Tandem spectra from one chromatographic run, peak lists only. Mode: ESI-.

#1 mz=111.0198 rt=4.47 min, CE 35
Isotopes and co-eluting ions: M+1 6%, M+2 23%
mz 78.959 i 76
mz 97.114 i 57
mz 105.102 i 58
mz 111.020 i 100

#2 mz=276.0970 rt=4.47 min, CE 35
mz 61.988 i 41
mz 89.024 i 28
mz 144.144 i 25
mz 149.988 i 32
mz 150.003 i 28
mz 150.010 i 34
mz 184.876 i 42
mz 185.884 i 100
mz 202.887 i 35
mz 264.759 i 25

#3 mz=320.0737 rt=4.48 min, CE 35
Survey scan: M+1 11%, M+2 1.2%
mz 61.988 i 100

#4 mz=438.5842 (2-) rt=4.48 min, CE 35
mz 78.959 i 100
mz 96.969 i 21
mz 111.020 i 29
mz 128.035 i 60
mz 158.925 i 49
mz 160.061 i 20
mz 272.957 i 17
mz 323.029 i 25
mz 402.995 i 48
mz 438.584 i 40

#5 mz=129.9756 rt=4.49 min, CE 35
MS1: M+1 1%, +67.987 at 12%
mz 61.988 i 100

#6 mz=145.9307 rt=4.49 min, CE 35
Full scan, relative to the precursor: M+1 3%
mz 53.713 i 22
mz 56.241 i 22
mz 56.428 i 20
mz 61.415 i 20
mz 61.988 i 100
mz 62.622 i 23
mz 66.859 i 27
mz 72.486 i 22
mz 129.063 i 22

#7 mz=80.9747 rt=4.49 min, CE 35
mz 52.293 i 99
mz 54.465 i 90
mz 57.342 i 93
mz 66.751 i 98
mz 66.754 i 90
mz 73.457 i 100

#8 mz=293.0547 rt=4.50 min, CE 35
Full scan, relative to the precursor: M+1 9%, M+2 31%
mz 53.988 i 96
mz 83.002 i 89
mz 137.854 i 100
mz 185.114 i 94
mz 191.904 i 93

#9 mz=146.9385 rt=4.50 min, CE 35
mz 61.988 i 100

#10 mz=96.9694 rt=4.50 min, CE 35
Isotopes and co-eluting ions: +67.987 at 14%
mz 58.001 i 7
mz 78.959 i 100
mz 79.957 i 58

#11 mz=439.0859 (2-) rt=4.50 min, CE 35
mz 78.959 i 100
mz 96.969 i 24
mz 111.020 i 26
mz 128.035 i 72
mz 158.925 i 62
mz 160.061 i 20
mz 289.104 i 17
mz 323.028 i 27
mz 384.985 i 18
mz 402.993 i 55

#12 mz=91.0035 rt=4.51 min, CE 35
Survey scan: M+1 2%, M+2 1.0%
mz 51.146 i 88
mz 61.133 i 80
mz 63.790 i 93
mz 68.380 i 88
mz 74.684 i 91
mz 76.900 i 100

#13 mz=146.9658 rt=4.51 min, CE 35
mz 61.988 i 100

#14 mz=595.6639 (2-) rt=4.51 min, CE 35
mz 78.959 i 40
mz 111.020 i 10
mz 158.925 i 23
mz 272.957 i 13
mz 384.984 i 14
mz 402.995 i 27
mz 442.194 i 10
mz 595.663 i 100
mz 603.262 i 13
mz 788.333 i 10

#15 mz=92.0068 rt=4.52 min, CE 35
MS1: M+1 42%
mz 50.594 i 77
mz 52.059 i 92
mz 65.318 i 92
mz 66.427 i 92
mz 70.088 i 83
mz 71.125 i 92
mz 81.056 i 100

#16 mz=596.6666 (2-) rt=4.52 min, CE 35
mz 78.959 i 100
mz 111.020 i 21
mz 158.925 i 61
mz 272.957 i 33
mz 384.984 i 25
mz 402.995 i 49
mz 596.666 i 98
mz 603.262 i 19
mz 604.267 i 17
mz 789.333 i 19

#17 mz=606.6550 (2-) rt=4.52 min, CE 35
mz 78.959 i 61
mz 96.969 i 14
mz 158.925 i 17
mz 272.956 i 16
mz 384.985 i 19
mz 402.996 i 44
mz 424.975 i 16
mz 606.654 i 100
mz 625.241 i 14
mz 810.313 i 14

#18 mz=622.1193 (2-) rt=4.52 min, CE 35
mz 78.959 i 49
mz 402.995 i 96
mz 456.916 i 54
mz 565.093 i 44
mz 600.124 i 100
mz 600.627 i 78
mz 622.122 i 93
mz 644.738 i 43
mz 827.085 i 39
mz 1098.671 i 38

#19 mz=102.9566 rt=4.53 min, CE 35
mz 53.069 i 88
mz 55.573 i 79
mz 57.495 i 87
mz 63.833 i 93
mz 66.191 i 87
mz 70.040 i 87
mz 73.432 i 93
mz 84.834 i 84
mz 98.673 i 100

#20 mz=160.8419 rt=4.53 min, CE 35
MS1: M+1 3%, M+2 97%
mz 61.988 i 37
mz 92.068 i 33
mz 104.986 i 42
mz 132.981 i 44
mz 160.842 i 100

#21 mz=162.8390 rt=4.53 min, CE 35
mz 61.988 i 38
mz 90.100 i 21
mz 118.993 i 26
mz 149.975 i 22
mz 149.981 i 32
mz 149.989 i 29
mz 150.003 i 22
mz 150.009 i 26
mz 162.839 i 100

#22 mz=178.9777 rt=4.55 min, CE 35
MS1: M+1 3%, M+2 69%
mz 63.979 i 12
mz 68.060 i 13
mz 69.895 i 12
mz 73.882 i 14
mz 90.998 i 82
mz 134.988 i 100
mz 144.171 i 13
mz 167.068 i 14
mz 175.153 i 12

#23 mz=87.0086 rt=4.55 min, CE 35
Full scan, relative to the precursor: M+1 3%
mz 58.357 i 66
mz 81.146 i 68
mz 87.008 i 100

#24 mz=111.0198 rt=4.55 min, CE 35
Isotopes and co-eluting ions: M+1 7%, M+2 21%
mz 58.421 i 93
mz 60.215 i 99
mz 62.719 i 79
mz 77.006 i 92
mz 77.425 i 89
mz 79.287 i 85
mz 81.176 i 100
mz 85.191 i 96
mz 107.768 i 87
mz 108.786 i 95

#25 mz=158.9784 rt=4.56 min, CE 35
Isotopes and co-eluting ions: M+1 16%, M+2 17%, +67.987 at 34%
mz 66.927 i 12
mz 68.995 i 19
mz 86.993 i 19
mz 101.022 i 12
mz 102.988 i 100
mz 130.983 i 71

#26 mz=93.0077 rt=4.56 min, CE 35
mz 61.491 i 91
mz 75.261 i 83
mz 82.215 i 98
mz 88.040 i 100

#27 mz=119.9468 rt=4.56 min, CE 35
mz 55.657 i 10
mz 61.988 i 100
mz 64.016 i 8
mz 70.630 i 9
mz 77.213 i 10
mz 100.561 i 9
mz 104.803 i 10
mz 109.627 i 11
mz 116.509 i 10

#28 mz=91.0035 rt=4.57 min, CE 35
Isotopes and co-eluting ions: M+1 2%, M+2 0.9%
mz 56.733 i 90
mz 67.534 i 97
mz 85.418 i 88
mz 87.243 i 100

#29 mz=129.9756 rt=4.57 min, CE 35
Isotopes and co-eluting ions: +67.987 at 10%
mz 61.988 i 100

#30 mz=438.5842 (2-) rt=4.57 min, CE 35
mz 78.959 i 100
mz 96.969 i 21
mz 111.020 i 27
mz 128.035 i 64
mz 158.925 i 50
mz 289.103 i 20
mz 323.029 i 17
mz 384.985 i 21
mz 402.994 i 61
mz 438.583 i 47

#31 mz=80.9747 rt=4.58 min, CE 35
mz 50.369 i 82
mz 62.525 i 100
mz 70.397 i 71
mz 78.809 i 87

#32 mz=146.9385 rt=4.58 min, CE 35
mz 61.988 i 100

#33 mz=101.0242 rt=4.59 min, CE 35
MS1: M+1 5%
mz 51.939 i 79
mz 53.904 i 89
mz 69.939 i 100
mz 87.048 i 85

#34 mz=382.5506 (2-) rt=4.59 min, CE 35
mz 53.421 i 12
mz 77.922 i 11
mz 78.959 i 100
mz 96.969 i 11
mz 134.047 i 43
mz 208.954 i 12
mz 212.069 i 11
mz 339.078 i 25
mz 461.133 i 10
mz 558.751 i 12

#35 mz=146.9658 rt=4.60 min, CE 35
mz 61.988 i 100

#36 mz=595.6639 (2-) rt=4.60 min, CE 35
mz 78.959 i 40
mz 111.020 i 12
mz 158.925 i 22
mz 272.957 i 14
mz 384.984 i 13
mz 402.995 i 26
mz 442.194 i 10
mz 595.664 i 100
mz 603.263 i 12
mz 788.331 i 9

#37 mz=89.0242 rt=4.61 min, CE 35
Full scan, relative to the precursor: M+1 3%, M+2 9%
mz 59.013 i 14
mz 69.490 i 13
mz 71.644 i 10
mz 83.305 i 12
mz 83.843 i 15
mz 84.051 i 14
mz 89.024 i 100

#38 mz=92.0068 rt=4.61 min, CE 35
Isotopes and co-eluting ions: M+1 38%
mz 53.951 i 93
mz 74.920 i 86
mz 80.018 i 93
mz 88.017 i 100

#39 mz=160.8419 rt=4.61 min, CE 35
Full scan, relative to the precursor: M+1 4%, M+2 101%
mz 104.986 i 35
mz 132.981 i 39
mz 151.165 i 23
mz 160.842 i 100

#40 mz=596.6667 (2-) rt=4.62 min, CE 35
mz 78.959 i 100
mz 96.969 i 21
mz 111.020 i 25
mz 158.925 i 90
mz 272.957 i 42
mz 384.986 i 31
mz 402.995 i 66
mz 596.666 i 100
mz 603.265 i 20
mz 604.267 i 22

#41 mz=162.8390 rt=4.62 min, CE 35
mz 61.988 i 63
mz 64.075 i 35
mz 86.003 i 30
mz 111.136 i 28
mz 116.919 i 26
mz 118.992 i 33
mz 162.839 i 100

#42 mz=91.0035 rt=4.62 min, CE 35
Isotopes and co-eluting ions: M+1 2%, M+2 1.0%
mz 57.558 i 100
mz 65.425 i 86
mz 66.187 i 82
mz 67.146 i 85
mz 69.590 i 91
mz 87.969 i 83

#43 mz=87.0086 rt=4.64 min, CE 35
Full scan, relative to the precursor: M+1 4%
mz 50.606 i 96
mz 56.595 i 82
mz 60.505 i 86
mz 66.360 i 77
mz 66.750 i 98
mz 69.527 i 89
mz 70.031 i 89
mz 71.237 i 88
mz 73.750 i 91
mz 87.008 i 100

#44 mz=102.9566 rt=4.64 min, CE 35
mz 52.895 i 89
mz 56.253 i 93
mz 61.887 i 90
mz 73.805 i 99
mz 79.058 i 85
mz 89.769 i 100

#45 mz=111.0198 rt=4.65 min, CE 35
mz 51.895 i 54
mz 52.403 i 46
mz 61.146 i 52
mz 67.997 i 46
mz 99.478 i 51
mz 111.020 i 100

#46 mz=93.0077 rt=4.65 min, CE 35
mz 54.222 i 84
mz 54.279 i 95
mz 58.224 i 90
mz 67.002 i 100
mz 78.620 i 87
mz 90.067 i 99

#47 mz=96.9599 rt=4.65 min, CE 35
mz 77.019 i 6
mz 78.959 i 92
mz 79.957 i 55
mz 96.960 i 100

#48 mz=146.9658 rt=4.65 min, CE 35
mz 61.988 i 100

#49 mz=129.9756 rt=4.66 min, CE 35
mz 61.988 i 100

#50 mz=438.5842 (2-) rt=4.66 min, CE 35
mz 78.959 i 100
mz 111.020 i 20
mz 128.035 i 55
mz 158.925 i 55
mz 289.104 i 21
mz 323.029 i 31
mz 345.130 i 21
mz 384.985 i 23
mz 402.994 i 55
mz 438.584 i 49

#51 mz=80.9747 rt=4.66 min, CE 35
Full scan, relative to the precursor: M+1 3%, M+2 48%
mz 51.677 i 100
mz 53.271 i 88
mz 56.508 i 85
mz 57.186 i 98
mz 61.074 i 86
mz 63.500 i 83
mz 78.590 i 94

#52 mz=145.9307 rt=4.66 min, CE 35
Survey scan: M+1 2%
mz 50.532 i 33
mz 51.934 i 31
mz 53.640 i 26
mz 61.988 i 100
mz 62.765 i 31
mz 64.853 i 34
mz 66.194 i 32
mz 70.078 i 34
mz 71.352 i 29
mz 92.717 i 33

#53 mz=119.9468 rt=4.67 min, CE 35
mz 55.880 i 12
mz 56.283 i 11
mz 57.527 i 12
mz 61.988 i 100
mz 62.132 i 11
mz 66.226 i 11
mz 73.472 i 12
mz 77.667 i 13
mz 85.927 i 13
mz 105.213 i 13

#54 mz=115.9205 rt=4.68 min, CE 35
mz 56.252 i 52
mz 56.292 i 59
mz 83.652 i 51
mz 86.797 i 49
mz 87.920 i 51
mz 98.024 i 51
mz 99.925 i 100

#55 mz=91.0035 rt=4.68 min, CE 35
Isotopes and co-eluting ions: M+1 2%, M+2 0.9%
mz 51.226 i 86
mz 51.545 i 97
mz 51.880 i 96
mz 52.112 i 97
mz 67.580 i 100
mz 85.299 i 96

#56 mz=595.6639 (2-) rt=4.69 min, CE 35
mz 78.959 i 41
mz 111.020 i 10
mz 158.925 i 23
mz 272.957 i 15
mz 323.028 i 8
mz 384.985 i 14
mz 402.995 i 27
mz 442.194 i 11
mz 595.664 i 100
mz 603.264 i 13

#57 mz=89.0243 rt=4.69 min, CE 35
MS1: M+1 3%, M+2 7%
mz 62.158 i 12
mz 76.667 i 16
mz 76.673 i 13
mz 78.601 i 12
mz 82.146 i 13
mz 89.024 i 100

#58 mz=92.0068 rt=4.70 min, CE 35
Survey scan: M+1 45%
mz 50.152 i 86
mz 58.649 i 96
mz 59.183 i 88
mz 73.398 i 91
mz 73.540 i 91
mz 75.038 i 93
mz 79.296 i 94
mz 81.222 i 100
mz 82.674 i 92

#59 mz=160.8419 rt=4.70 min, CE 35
mz 54.796 i 33
mz 58.183 i 34
mz 58.694 i 30
mz 62.981 i 31
mz 73.536 i 33
mz 78.761 i 30
mz 81.795 i 35
mz 92.641 i 34
mz 108.359 i 32
mz 160.842 i 100

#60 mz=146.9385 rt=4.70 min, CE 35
mz 61.988 i 100

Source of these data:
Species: Vibrio cholerae
Acquired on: Thermo Fusion Orbitrap
This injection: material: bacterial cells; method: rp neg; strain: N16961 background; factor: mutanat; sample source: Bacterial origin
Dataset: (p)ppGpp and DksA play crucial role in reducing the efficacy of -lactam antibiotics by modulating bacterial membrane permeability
